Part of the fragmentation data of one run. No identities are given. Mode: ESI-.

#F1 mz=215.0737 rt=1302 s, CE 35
215.0736|100
192.9511|4
188.9535|3
174.9405|6
171.0190|1
162.0667|1
159.0110|3
158.0075|2
156.9424|1
149.9621|1
149.1156|13
148.9610|25
148.1118|1
147.0999|8
144.0080|4
143.9999|5
142.9964|4
139.0420|2
138.0386|3
106.0399|1
93.0527|4
92.0493|2
90.9701|1
74.9926|3
66.9733|3
66.9648|21
65.9570|10
64.9691|1

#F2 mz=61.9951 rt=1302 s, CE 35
61.9952|47
61.9872|100
60.9920|1

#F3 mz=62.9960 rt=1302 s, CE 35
62.9962|100

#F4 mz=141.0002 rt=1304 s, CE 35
141.0005|9
114.9983|2
111.0189|2
99.0551|3
98.9554|2
97.0395|2
93.0333|2
75.9932|4
74.9926|100
72.0011|2
66.9445|2
63.9612|10

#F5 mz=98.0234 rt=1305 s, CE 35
98.0235|100
80.0241|3
79.0491|2
71.0127|2
70.0286|3
66.0085|4
63.9726|1
61.0063|1

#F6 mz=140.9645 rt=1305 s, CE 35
114.0086|3
111.8458|2
99.0553|6
99.0188|2
97.0396|2
79.0731|2
78.9158|2
75.9935|2
74.9926|100
63.9613|9

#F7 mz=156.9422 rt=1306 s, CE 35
156.9425|5
134.9602|1
130.0400|6
115.0291|2
93.0527|11
92.0493|2
90.9701|100
74.9926|2
65.0133|2

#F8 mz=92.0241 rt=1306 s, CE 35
92.0242|62
65.9974|2
65.0133|100
64.0054|1
51.0057|2
50.0024|5

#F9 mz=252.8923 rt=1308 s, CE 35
252.8921|13
232.8958|100
228.7960|3
219.9062|42
216.9234|9
213.0112|3
205.0896|3
184.8122|3
158.8337|3
113.0706|3
102.8991|3
91.1059|3
90.9702|6
74.9927|21

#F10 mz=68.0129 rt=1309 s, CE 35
68.0130|100
65.9973|4
50.0024|37

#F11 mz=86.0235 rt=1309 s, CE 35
86.0236|100
79.0437|4
70.0113|3
54.0186|3

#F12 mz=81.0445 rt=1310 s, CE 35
81.0446|100
65.0133|15
64.0181|5

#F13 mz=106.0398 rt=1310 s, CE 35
106.0399|100
65.0133|16
64.0181|11

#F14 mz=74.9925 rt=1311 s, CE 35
74.9926|100
72.9919|1
59.9661|3
57.9923|1

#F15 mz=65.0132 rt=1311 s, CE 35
65.0133|100
64.0055|2

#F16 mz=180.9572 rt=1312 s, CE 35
180.9573|4
158.9753|19
154.0403|2
141.9653|1
140.9646|47
82.0398|1
75.9933|2
74.9926|100

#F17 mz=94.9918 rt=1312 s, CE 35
94.9918|100
76.9689|62
68.0130|2
58.9707|2

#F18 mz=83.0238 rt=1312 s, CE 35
83.0239|100
68.0004|1
65.9973|1
65.0133|2

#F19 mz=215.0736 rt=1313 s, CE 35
215.0737|100
206.9375|1
192.9509|4
188.9537|2
174.9405|5
173.0821|1
173.0462|1
171.0196|1
159.0110|2
158.0071|1
156.9423|1
149.1156|12
148.9610|20
147.0999|7
144.0079|4
143.9999|5
142.9963|4
139.0421|1
138.0387|3
93.0528|3
92.0493|3
90.9702|1
82.0398|1
74.9926|2
66.9649|20
65.9570|11
65.0133|1
64.9691|1

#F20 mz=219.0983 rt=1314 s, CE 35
202.2336|64
192.0773|100
177.0772|71
160.8595|60
152.9536|65
118.8851|70
110.9054|56
90.9703|61
82.0400|78

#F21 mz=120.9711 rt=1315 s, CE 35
120.9713|30
94.9919|100
94.0399|2
94.0287|3
93.0334|2
91.0290|2
79.0290|1
65.9975|3
65.0134|3

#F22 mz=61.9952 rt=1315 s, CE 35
61.9953|49
61.9872|100
60.9919|1

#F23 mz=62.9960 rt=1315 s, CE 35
62.9962|100
60.9919|1

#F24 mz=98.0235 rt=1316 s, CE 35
98.0236|100
80.0241|2
80.0128|2
70.0286|4
68.0130|2
66.0085|5

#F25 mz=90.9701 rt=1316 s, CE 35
90.9701|100
74.9895|14
65.0134|1
64.0181|2
64.0057|1
62.9516|1
59.9660|1
50.0024|8

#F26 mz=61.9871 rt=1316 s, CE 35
61.9952|50
61.9872|100
60.9919|1

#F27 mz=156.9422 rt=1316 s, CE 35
156.9426|5
134.9602|1
130.0401|7
115.0291|2
93.0527|12
92.0494|2
91.0291|1
90.9702|100
89.0134|1
74.9926|2
65.0134|2

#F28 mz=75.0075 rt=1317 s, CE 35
75.0076|100
72.9919|5
59.9660|13
58.0310|2
57.9922|3

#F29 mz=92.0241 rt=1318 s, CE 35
92.0242|65
75.9891|1
65.0133|100
64.0181|2
64.0055|1
51.0058|1
50.0024|7

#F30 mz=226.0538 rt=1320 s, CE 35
226.0541|61
199.0623|6
185.0824|2
160.9351|3
156.0116|100
141.1789|2
141.0006|28
125.1239|2
115.8846|2
109.0393|2
106.0398|3
94.9916|3
94.9631|2
93.0334|4
92.0493|11
92.0466|2
64.9691|4
63.9613|2
61.9872|6
57.0334|87

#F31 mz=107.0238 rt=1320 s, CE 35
103.9190|2
79.0289|2
66.0166|1
66.0086|6
65.9973|5
65.0133|100
64.0181|1
64.0055|4

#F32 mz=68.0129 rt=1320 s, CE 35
68.0130|100
65.9973|3
50.0024|37

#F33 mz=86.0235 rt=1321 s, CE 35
86.0235|100
82.6563|3
77.3289|3
72.3850|3
72.3531|3
69.3053|3
69.2172|3
69.1822|4
66.4101|3
64.1836|3
63.8074|3
62.9808|3
57.3775|3
54.6874|3
50.2573|3

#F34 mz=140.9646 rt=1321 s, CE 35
140.9646|3
130.0997|2
114.0084|3
108.9571|2
99.0551|5
94.9273|2
86.9543|2
83.0235|2
76.9270|2
74.9926|100
63.9612|12

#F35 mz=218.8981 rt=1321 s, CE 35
176.8478|100
151.9400|92

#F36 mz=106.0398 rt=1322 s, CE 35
106.0399|100
102.9221|1
87.9241|1
79.0289|1
73.0364|1
65.0133|16
64.0181|10

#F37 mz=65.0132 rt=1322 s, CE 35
65.0133|100
64.9691|1
64.0055|2

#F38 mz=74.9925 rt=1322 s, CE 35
74.9926|100
72.9919|1
59.9661|4
57.9923|1

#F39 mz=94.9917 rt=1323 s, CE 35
94.9918|100
78.9176|1
76.9688|60
68.0130|2
58.9707|2

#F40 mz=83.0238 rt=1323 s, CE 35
83.0239|100
68.0004|1
65.0134|2

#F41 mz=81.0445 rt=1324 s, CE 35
81.0446|100
65.0133|17
64.0180|4

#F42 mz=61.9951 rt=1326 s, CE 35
61.9952|52
61.9872|100
60.9919|1

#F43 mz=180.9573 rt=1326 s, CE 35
180.9573|4
158.9754|18
154.0400|2
141.9655|1
140.9646|48
138.0665|1
124.0507|2
97.0394|1
82.0399|2
75.9934|2
74.9926|100

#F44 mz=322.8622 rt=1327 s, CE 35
322.8625|61
314.9184|2
300.8802|5
296.8827|86
270.9040|6
256.8905|100
190.9173|3
81.8741|2
72.9627|2

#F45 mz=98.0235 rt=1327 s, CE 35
98.0236|100
80.0242|3
80.0130|2
70.0287|2
66.0086|4

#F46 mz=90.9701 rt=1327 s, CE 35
90.9701|100
75.9611|1
74.9895|11
64.0181|2
63.9971|1
59.9661|1
50.0024|10

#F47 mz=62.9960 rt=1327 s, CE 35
62.9962|100
60.9919|1

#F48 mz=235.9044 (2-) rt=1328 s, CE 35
445.8294|11
418.0498|4
388.8342|7
379.2603|4
362.8543|11
357.8928|4
350.8885|5
306.8974|30
288.8867|15
262.9075|13
235.9043|31
233.0841|4
228.6176|4
219.8034|16
217.6778|4
217.1239|4
200.9323|15
182.9218|10
168.7613|4
159.3487|4
156.9423|100
153.9182|4
90.9701|18
82.9343|4
79.3083|4
72.4678|4
65.5224|4
61.9871|5

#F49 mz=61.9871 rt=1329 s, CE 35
61.9953|51
61.9872|100
60.9919|1

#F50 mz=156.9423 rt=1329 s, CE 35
156.9425|5
134.9602|1
130.0400|6
115.0290|2
93.0527|11
92.0493|2
90.9701|100
79.9799|1
74.9926|2
65.0133|3

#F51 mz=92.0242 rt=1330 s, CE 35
92.0242|59
65.9973|1
65.0133|100
64.0180|2
51.0058|2
50.0024|7

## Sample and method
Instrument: Q Exactive
Sample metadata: time: 24 hours; treatment: 13C7,15N-labelled homarine; method: HILIC negative mode DDA; dose: 90 nM; setting: Puget Sound seawater, 8 m depth, summer; material: marine particulate matter on filter; latitude and longitude as deposited: 48.15 N, 123.01 W
Study: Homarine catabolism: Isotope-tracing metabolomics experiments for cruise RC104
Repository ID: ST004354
